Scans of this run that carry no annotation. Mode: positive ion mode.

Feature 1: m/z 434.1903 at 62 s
127.0846	24
129.1031	32
141.0995	22
169.0981	41
201.0677	36
244.0970	28
302.1765	29
304.1111	22
416.1694	25
434.1871	100

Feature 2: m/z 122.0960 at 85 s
77.0377	42
78.9853	11
79.0541	46
90.9475	6
95.0480	10
99.9464	8
103.0539	29
105.0453	10
105.0698	100
106.0732	16

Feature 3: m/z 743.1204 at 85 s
105.0705	31
122.0976	11
153.0447	5
371.0714	9
488.8805	5
572.6513	5
602.0408	5
622.0255	100
623.0325	5
740.3359	6

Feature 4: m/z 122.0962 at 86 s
77.0387	53
78.9844	13
79.0541	43
80.0584	6
95.0511	12
103.0545	62
104.0562	4
105.0461	5
105.0704	100
106.0738	7

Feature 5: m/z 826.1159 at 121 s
188.0706	39
189.0758	7
205.0972	19
249.0733	3
477.9996	3
494.9751	3
558.0168	3
622.0305	100
623.0319	13
624.0371	3

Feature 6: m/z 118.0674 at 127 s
80.9424	5
89.0409	17
90.0458	23
91.0547	100
92.0578	21
96.9973	8
105.0438	13
115.0521	20
115.9441	9
118.0644	58

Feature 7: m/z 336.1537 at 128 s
84.0790	11
86.0613	26
107.0648	12
120.0801	100
130.0635	21
132.0680	18
177.1050	28
257.9294	11
263.0856	13
295.1613	12

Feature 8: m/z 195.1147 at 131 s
96.9959	7
107.0479	78
108.0529	10
125.0072	8
134.9505	9
135.0459	100
136.0753	7
152.0633	7
154.9429	15
162.9040	9

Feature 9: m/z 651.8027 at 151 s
86.0605	8
120.0799	8
127.0882	6
171.0773	23
242.1135	6
260.1242	100
261.1252	12
336.1598	7
483.2566	10
577.2625	11

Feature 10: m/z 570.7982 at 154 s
136.0750	67
187.0719	31
217.1317	100
235.1425	48
263.1380	31
270.1187	60
317.6664	44
365.2177	31
439.7240	44
502.2809	35

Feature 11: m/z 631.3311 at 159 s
86.0964	16
169.1304	13
266.1130	13
329.1971	19
337.1834	48
338.1901	10
364.1891	19
394.2107	10
422.2032	100
423.2083	13

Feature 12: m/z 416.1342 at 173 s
177.0162	22
177.0517	26
203.0333	34
204.0671	30
220.0610	71
221.0484	23
249.0410	34
266.0670	100
267.0658	45
416.1346	29

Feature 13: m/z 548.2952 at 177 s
120.0827	100
129.1009	24
143.1213	18
169.0965	31
186.1246	17
199.1147	16
217.1356	25
227.1046	32
267.1468	28
295.1415	36

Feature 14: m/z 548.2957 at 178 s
120.0815	100
121.0846	11
129.1013	15
186.1240	12
199.1067	14
217.1324	27
227.1068	22
267.1507	50
295.1462	22
296.1471	12

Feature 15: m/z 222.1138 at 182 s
84.9591	12
91.0556	22
100.9352	7
103.0539	12
120.0819	100
132.9938	9
134.0023	7
140.9910	7
151.0071	11
163.0054	9

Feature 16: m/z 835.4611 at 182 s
136.0754	48
181.0240	27
229.1537	54
292.1299	69
404.1503	25
421.1725	100
617.2941	37
624.8751	39
625.3786	33
835.4617	60

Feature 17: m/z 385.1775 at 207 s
184.0761	6
193.0179	7
205.1303	19
228.0472	7
255.1145	16
283.1157	8
289.9457	7
301.1171	7
367.1630	15
385.1794	100

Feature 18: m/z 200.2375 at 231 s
84.9376	5
89.9407	10
91.0547	10
115.1310	7
116.1452	48
116.9755	7
150.9733	7
158.9750	10
181.0663	6
200.2389	100

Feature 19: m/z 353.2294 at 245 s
140.0176	8
185.1322	11
200.1198	7
257.1559	7
266.9001	7
285.9531	6
307.1704	7
316.8189	6
351.1666	8
353.2321	100

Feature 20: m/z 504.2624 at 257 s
132.0822	8
306.8693	10
325.2760	8
371.1492	8
373.0343	8
440.1318	8
468.2487	9
486.2573	15
487.2587	17
504.2585	100

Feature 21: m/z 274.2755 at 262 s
102.0910	18
106.0882	26
110.9728	13
124.1204	13
155.9761	13
176.9372	24
188.9697	12
240.8751	16
256.2704	19
274.2752	100

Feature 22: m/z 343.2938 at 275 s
95.0838	12
137.0264	10
186.0337	9
188.9189	8
214.9523	10
240.2325	100
241.2361	14
258.2774	9
273.9982	10
281.2270	11

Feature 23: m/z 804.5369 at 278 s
185.0386	12
186.0988	12
200.0394	13
316.9396	12
337.8452	17
414.1734	17
578.8126	12
659.7429	13
664.7466	14
804.5421	100

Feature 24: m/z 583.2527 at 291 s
251.1311	17
297.1216	100
298.1313	16
449.2500	16
465.2540	20
469.2119	14
513.3459	12
535.7310	16
566.2550	16
583.2606	65

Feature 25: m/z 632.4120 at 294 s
355.2628	100
356.2656	29
373.2738	27
374.2777	7
431.2771	20
432.2806	5
447.2415	13
448.2449	6
465.2534	25
466.2595	7

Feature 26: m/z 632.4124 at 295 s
355.2633	100
356.2649	24
357.2684	5
373.2726	24
374.2769	9
431.2772	33
432.2807	5
447.2439	18
465.2531	34
466.2519	12

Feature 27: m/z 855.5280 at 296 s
355.2644	11
431.2802	28
447.2446	41
448.2442	9
453.2550	10
465.2524	80
466.2541	15
471.2712	8
483.2631	46
855.5262	100

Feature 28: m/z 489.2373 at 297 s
80.9484	100
82.9449	30
411.2285	37
431.2745	81
432.2818	31
433.2473	27
447.2435	74
453.2612	59
465.2558	89
483.2734	27

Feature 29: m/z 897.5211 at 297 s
80.9479	5
431.2784	15
432.2677	7
453.2574	12
489.2383	100
490.2358	29
491.2325	29
492.2372	23
855.5331	9
883.5334	6

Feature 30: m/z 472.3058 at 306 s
131.0009	53
147.1182	64
158.9651	52
190.9218	51
297.2884	63
382.8918	53
397.2677	95
417.2370	65
431.2485	100
449.2545	57

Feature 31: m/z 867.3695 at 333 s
437.1909	3
453.1673	100
454.1726	30
455.1691	15
456.1722	3
668.0133	2

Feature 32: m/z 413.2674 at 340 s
119.0858	17
130.0873	7
135.0815	7
155.0862	7
156.0745	7
203.9874	6
234.9074	8
260.0428	8
335.3121	7
413.2631	100

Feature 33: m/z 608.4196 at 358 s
135.1157	4
275.2058	6
357.2788	100
358.2831	26
359.2853	5
412.2723	5
431.2479	13
432.2481	4
449.2585	26
467.2680	10

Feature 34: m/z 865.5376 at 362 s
104.1070	8
264.0594	9
337.2771	7
437.2653	21
473.2431	100
474.2503	23
475.2378	20
603.2193	7
726.2792	9
823.5578	9

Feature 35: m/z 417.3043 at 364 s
106.0519	27
125.0365	14
145.0697	18
158.9644	21
169.1285	14
185.1375	13
221.1658	15
289.1096	20
357.2718	46
415.2863	100

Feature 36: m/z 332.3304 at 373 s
91.0549	62
92.0618	6
128.9561	6
129.0749	6
186.9082	6
190.0014	6
240.2690	100
244.9162	6
256.9029	6
277.1900	6

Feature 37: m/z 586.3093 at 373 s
86.0985	11
104.1059	43
105.1119	8
313.2719	22
321.3387	8
437.2038	9
459.2466	100
460.2531	9
518.3188	41
519.3257	14

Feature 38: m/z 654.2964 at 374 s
104.1079	18
200.9512	20
212.1565	16
289.1068	11
322.8155	12
459.2501	100
460.2482	39
518.3174	59
519.2612	11
519.3314	34

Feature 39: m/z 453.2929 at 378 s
128.0314	17
255.0782	8
313.2687	9
366.2632	43
367.2651	11
391.3001	13
407.0547	8
435.2865	17
436.2852	7
453.2885	100

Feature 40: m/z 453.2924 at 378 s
128.0322	14
366.2588	28
367.2665	8
391.2906	9
420.1512	5
435.2809	16
436.2921	5
451.3084	6
451.3452	5
453.2972	100

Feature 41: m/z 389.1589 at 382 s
91.0534	25
211.0210	20
212.0266	23
229.0353	25
230.0313	12
247.0467	100
249.0479	15
287.0534	38
305.0562	17
323.0755	33

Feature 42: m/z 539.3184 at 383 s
102.0916	26
144.0318	12
206.8994	11
226.9496	10
267.9132	10
283.2621	27
286.8888	10
340.3208	29
485.2674	19
539.3177	100

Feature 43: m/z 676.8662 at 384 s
128.9561	14
171.1996	15
177.0151	17
184.0802	17
200.9522	100
333.8935	27
336.9258	14
338.3493	15
432.2684	14
437.1572	13

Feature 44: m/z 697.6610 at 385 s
90.9761	17
184.0735	8
200.9565	8
226.9540	25
252.8750	10
285.1995	8
360.3255	100
361.3251	11
387.3049	10
430.8518	9

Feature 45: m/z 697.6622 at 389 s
158.9762	5
218.9648	5
226.9540	5
315.1546	7
346.2048	6
352.8945	5
358.3093	9
360.3239	100
361.3250	19
365.1394	16

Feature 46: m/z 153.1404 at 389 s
85.9448	8
96.0805	14
98.0830	11
109.0764	8
111.0908	5
123.0962	8
126.1096	8
126.9692	8
138.1106	8
153.1370	100

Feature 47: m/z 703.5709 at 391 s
90.9756	6
158.9658	20
184.0733	100
226.9520	25
302.9572	8
336.9248	6
341.2083	8
362.9241	15
363.1905	6
701.3939	6

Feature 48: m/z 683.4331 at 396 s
128.9503	10
216.9211	14
264.9344	11
280.1588	8
342.8274	9
360.3156	8
367.1664	9
620.1285	10
680.4301	9
683.4369	100

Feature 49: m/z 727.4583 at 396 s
158.9608	10
184.0767	14
252.8803	13
320.8663	17
345.2326	12
487.3324	10
542.4833	14
543.4906	13
666.4920	13
727.4606	100

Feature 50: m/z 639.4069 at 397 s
142.0321	9
175.0351	5
184.0745	5
184.8924	8
200.9462	9
226.9476	5
332.1471	5
407.7505	6
500.8235	5
639.4128	100

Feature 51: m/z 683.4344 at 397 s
123.0448	12
324.7957	10
343.2265	18
345.2346	25
387.8677	10
413.2249	14
463.2846	10
487.2771	13
680.7515	10
683.4320	100

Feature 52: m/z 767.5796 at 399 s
109.0734	11
184.0715	45
219.1755	10
226.9493	68
320.8669	11
339.2868	10
357.2799	100
358.2787	39
362.9222	18
390.8807	10

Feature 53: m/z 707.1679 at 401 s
90.9757	15
104.1054	14
123.0850	7
184.0737	100
185.0744	11
200.9530	7
226.9519	11
234.9117	7
296.8919	7
707.1627	36

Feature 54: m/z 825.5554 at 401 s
158.9665	11
167.1195	7
184.0732	20
226.9530	21
280.8943	11
376.9317	7
554.0569	7
643.5010	8
703.2719	8
825.5539	100

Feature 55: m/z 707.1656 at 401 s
104.1066	5
127.0594	6
184.0743	100
186.0771	8
200.9503	6
227.9509	5
437.2075	6
589.1737	6
673.4580	5
707.1730	52

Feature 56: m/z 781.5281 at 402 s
90.9767	11
184.0724	10
200.9521	15
226.9502	13
310.9370	13
376.9270	12
378.9129	12
580.7859	12
778.5252	10
781.5305	100

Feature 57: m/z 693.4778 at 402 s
140.0434	3
184.0757	3
216.9199	10
226.9500	13
329.9024	3
343.2231	4
360.3258	4
400.8989	3
404.9163	3
693.4725	100

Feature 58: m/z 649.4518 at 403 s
174.9527	10
226.9512	10
242.8524	6
242.9411	12
252.8810	5
260.8777	4
310.9243	9
377.2479	4
647.4146	5
649.4509	100

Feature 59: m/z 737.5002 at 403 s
120.9903	11
184.0728	29
185.0787	15
200.9501	56
226.9523	39
352.8265	12
436.8776	26
513.2261	17
719.3494	11
737.5043	100

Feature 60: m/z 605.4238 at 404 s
140.0698	12
184.0732	12
200.9534	100
201.9565	9
213.8967	11
244.8439	9
336.9289	16
343.2262	17
601.6727	9
605.4228	71

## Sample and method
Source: Parabacteroides
Instrument: maXis
Study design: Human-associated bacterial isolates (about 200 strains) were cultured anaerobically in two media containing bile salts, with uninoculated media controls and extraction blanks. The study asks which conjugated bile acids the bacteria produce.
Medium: fecal culture medium with bile salts
Strain: Parabacteroides sp. 31_2
Time: 72 h anaerobic incubation
Method: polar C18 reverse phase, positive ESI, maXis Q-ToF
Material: bacterial culture
Extract: methanol
Project: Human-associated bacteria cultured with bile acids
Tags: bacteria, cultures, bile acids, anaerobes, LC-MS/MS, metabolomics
